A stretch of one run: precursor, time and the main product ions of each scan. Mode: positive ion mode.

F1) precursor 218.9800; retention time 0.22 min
Mass|Abund
212.951|0.031
201.974|0.099
200.973|0.846
196.993|0.045
194.974|0.061
191.990|0.135
190.989|1.000
190.954|0.088
182.961|0.068
172.977|0.095
172.943|0.134
162.994|0.152
154.933|0.040
153.010|0.045
134.999|0.137
128.020|0.089
116.988|0.030
84.960|0.072

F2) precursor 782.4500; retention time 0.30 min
Mass|Abund
432.697|0.032
292.784|0.045
258.818|0.055
256.821|0.141
254.824|0.070
200.859|0.033
198.862|0.119
196.865|0.095
140.904|0.040
138.907|0.049
98.919|0.031
96.922|0.078
82.945|0.306
80.948|1.000

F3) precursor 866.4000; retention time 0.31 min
Mass|Abund
352.741|0.032
294.782|0.041
292.786|0.050
196.865|0.036
138.907|0.032
98.919|0.045
96.922|0.114
82.945|0.320
80.948|1.000

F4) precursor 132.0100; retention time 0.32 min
Mass|Abund
127.001|0.091
118.991|0.080
118.035|0.071
117.991|1.000
108.990|0.111
105.003|0.053
100.024|0.203
99.980|0.091
90.055|0.038
76.964|0.034
59.955|0.042
58.954|0.517

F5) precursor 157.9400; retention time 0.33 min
Mass|Abund
141.007|0.039
136.001|0.838
117.991|1.000
99.980|0.092
84.960|0.123
64.016|0.253
58.954|0.080
58.066|0.098

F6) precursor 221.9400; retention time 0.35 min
Mass|Abund
221.943|0.168
217.938|0.042
216.937|0.312
208.955|0.194
199.927|0.055
198.926|0.428
197.992|0.098
180.960|0.044
179.981|0.098
164.921|1.000
146.030|0.063
128.019|0.377
110.009|0.047
105.003|0.051
100.024|0.089
86.993|0.031
84.960|0.066

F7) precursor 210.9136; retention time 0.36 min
Mass|Abund
201.072|0.090
188.040|0.103
183.062|0.279
182.958|0.107
179.981|0.068
178.056|0.066
174.014|0.089
165.051|0.206
160.046|0.399
142.035|0.635
136.001|0.047
128.019|0.065
124.025|0.051
112.037|0.069
84.960|0.070
82.945|0.490
80.948|1.000

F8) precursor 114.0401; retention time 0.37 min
Mass|Abund
100.024|0.183
82.014|0.032
80.035|0.201
71.029|1.000
62.024|0.047

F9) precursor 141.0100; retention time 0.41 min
Mass|Abund
137.002|0.078
136.001|0.818
128.019|0.040
118.991|0.083
118.035|0.114
117.990|1.000
113.964|0.039
100.024|0.321
99.980|0.085
82.945|0.107
82.014|0.050
80.948|0.106
58.954|0.319

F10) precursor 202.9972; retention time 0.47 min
Mass|Abund
198.992|0.049
197.992|0.637
180.982|0.048
179.981|0.647
171.063|0.129
118.035|0.258
102.091|0.062
101.025|0.054
100.024|0.727
86.097|1.000
82.945|0.059
82.014|0.137
80.948|0.107

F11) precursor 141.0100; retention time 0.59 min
Mass|Abund
137.002|0.067
136.001|0.885
131.974|0.173
118.991|0.082
118.035|0.180
117.991|1.000
116.966|0.075
113.964|0.392
113.035|0.065
100.024|0.494
99.980|0.075
90.948|0.088
82.945|0.102
82.014|0.068
80.948|0.090
72.937|0.144
58.954|0.350
56.943|0.056

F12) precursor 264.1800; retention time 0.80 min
Mass|Abund
258.924|0.090
240.911|0.529
222.899|0.108
218.984|0.220
218.898|0.086
212.916|0.054
194.905|0.063
183.102|0.102
133.076|1.000
84.960|0.261
80.948|0.186
67.083|0.042
57.070|0.037
55.040|0.035

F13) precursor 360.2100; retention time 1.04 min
Mass|Abund
247.129|0.062
227.176|0.107
199.181|0.430
87.100|0.032
86.097|1.000
80.948|0.048

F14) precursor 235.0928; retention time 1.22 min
Mass|Abund
230.954|0.091
230.881|0.139
230.087|0.105
212.937|0.104
212.077|0.346
179.106|0.232
175.034|0.198
163.081|0.258
145.072|0.080
131.974|0.086
118.035|0.315
113.964|0.454
100.024|1.000
84.960|0.380
82.945|0.210
82.014|0.108
80.948|0.561
57.070|0.090

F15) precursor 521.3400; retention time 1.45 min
Mass|Abund
486.361|0.113
485.360|1.000
397.897|0.031
302.195|0.037
202.108|0.036
184.170|0.388
130.159|0.035
102.091|0.566
80.948|0.045

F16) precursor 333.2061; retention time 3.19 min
Mass|Abund
333.204|0.505
315.195|0.117
180.102|0.215
163.076|0.126
135.081|0.092
133.101|0.064
123.117|0.043
121.101|0.071
119.086|0.073
109.101|1.000
109.065|0.073
107.086|0.103
106.087|0.067
105.070|0.069
95.086|0.118
91.054|0.041
81.070|0.135
67.055|0.081

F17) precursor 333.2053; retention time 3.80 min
Mass|Abund
333.203|1.000
145.101|0.151
135.117|0.160
123.117|0.134
121.101|0.156
119.086|0.253
109.101|0.383
109.065|0.132
107.086|0.372
105.070|0.279
95.086|0.359
93.070|0.310
91.054|0.335
85.065|0.126
81.070|0.383
79.055|0.137
69.070|0.339
67.055|0.137

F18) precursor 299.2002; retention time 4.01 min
Mass|Abund
299.197|0.740
267.195|0.782
249.185|0.498
189.128|0.456
171.117|0.812
157.101|0.558
151.112|0.429
147.117|0.504
143.086|0.468
135.081|0.637
121.101|0.553
119.086|0.980
109.101|1.000
107.086|0.668
105.070|0.550
95.086|0.585
81.070|0.510
69.034|0.508

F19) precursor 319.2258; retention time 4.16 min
Mass|Abund
319.224|1.000
301.216|0.341
157.102|0.154
137.060|0.149
131.086|0.191
123.080|0.257
121.101|0.171
109.102|0.230
107.086|0.183
105.070|0.170
95.086|0.292
93.070|0.290
83.086|0.174
81.070|0.346
79.054|0.154
69.070|0.206
67.055|0.196
57.071|0.176

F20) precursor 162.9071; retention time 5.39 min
Mass|Abund
139.027|0.817
123.079|0.057
122.096|0.041
122.071|0.171
121.016|1.000
113.964|0.163
107.086|0.037
105.033|0.146
100.024|0.159
98.000|0.044
93.070|0.042
68.895|0.032
63.036|0.030
58.066|0.032

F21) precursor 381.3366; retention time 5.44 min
Mass|Abund
381.331|0.517
363.327|0.564
191.180|0.103
163.149|0.103
151.148|0.378
149.133|0.118
137.133|0.104
123.117|0.392
121.101|0.255
111.117|0.125
111.081|0.107
109.101|1.000
97.101|0.214
95.086|0.611
83.086|0.275
81.070|0.122
80.948|0.385
69.070|0.414

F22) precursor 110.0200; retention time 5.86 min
Mass|Abund
97.010|0.088
96.009|0.118
88.004|0.144
87.004|1.000
86.006|0.035
77.999|0.078
70.066|0.061
69.045|0.037

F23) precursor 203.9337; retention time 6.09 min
Mass|Abund
162.907|0.301
162.103|0.073
162.043|1.000
160.108|0.034
139.027|0.201
138.055|0.040
126.056|0.039
121.017|0.048

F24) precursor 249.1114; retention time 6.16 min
Mass|Abund
190.099|0.034
162.043|1.000
139.027|0.030
124.087|0.143
80.948|0.188

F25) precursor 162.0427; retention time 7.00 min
Mass|Abund
162.043|1.000
139.027|0.846
122.000|0.045
121.016|0.740
98.000|0.044
90.977|0.052

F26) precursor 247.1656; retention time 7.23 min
Mass|Abund
148.088|0.037
124.087|1.000
87.977|0.110
80.948|0.226

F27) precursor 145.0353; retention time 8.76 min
Mass|Abund
122.019|0.493
121.966|0.171
120.981|0.111
118.967|0.040
102.970|0.237
100.112|0.048
99.044|0.093
97.008|0.032
84.960|1.000
56.965|0.035

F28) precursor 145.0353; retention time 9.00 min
Mass|Abund
127.039|0.040
122.019|0.466
121.966|0.094
120.981|0.107
118.968|0.034
116.972|0.031
102.970|0.237
100.112|0.054
99.044|0.137
97.008|0.034
84.960|1.000
71.049|0.044
56.965|0.034

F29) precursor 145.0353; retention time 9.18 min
Mass|Abund
127.039|0.034
122.019|0.546
121.966|0.074
120.981|0.104
102.970|0.246
100.112|0.048
99.044|0.112
97.008|0.038
84.960|1.000
71.049|0.040
56.965|0.031

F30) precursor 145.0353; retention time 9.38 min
Mass|Abund
122.019|0.592
121.966|0.061
120.981|0.112
102.970|0.233
100.112|0.045
99.044|0.101
97.008|0.038
84.960|1.000
71.050|0.037
56.965|0.036

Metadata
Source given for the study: environmental samples
Mass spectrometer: Q Exactive
Preparation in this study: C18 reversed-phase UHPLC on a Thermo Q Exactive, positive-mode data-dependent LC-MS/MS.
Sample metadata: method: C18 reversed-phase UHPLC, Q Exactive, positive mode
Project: EMP 500 Metabolomics
Keywords: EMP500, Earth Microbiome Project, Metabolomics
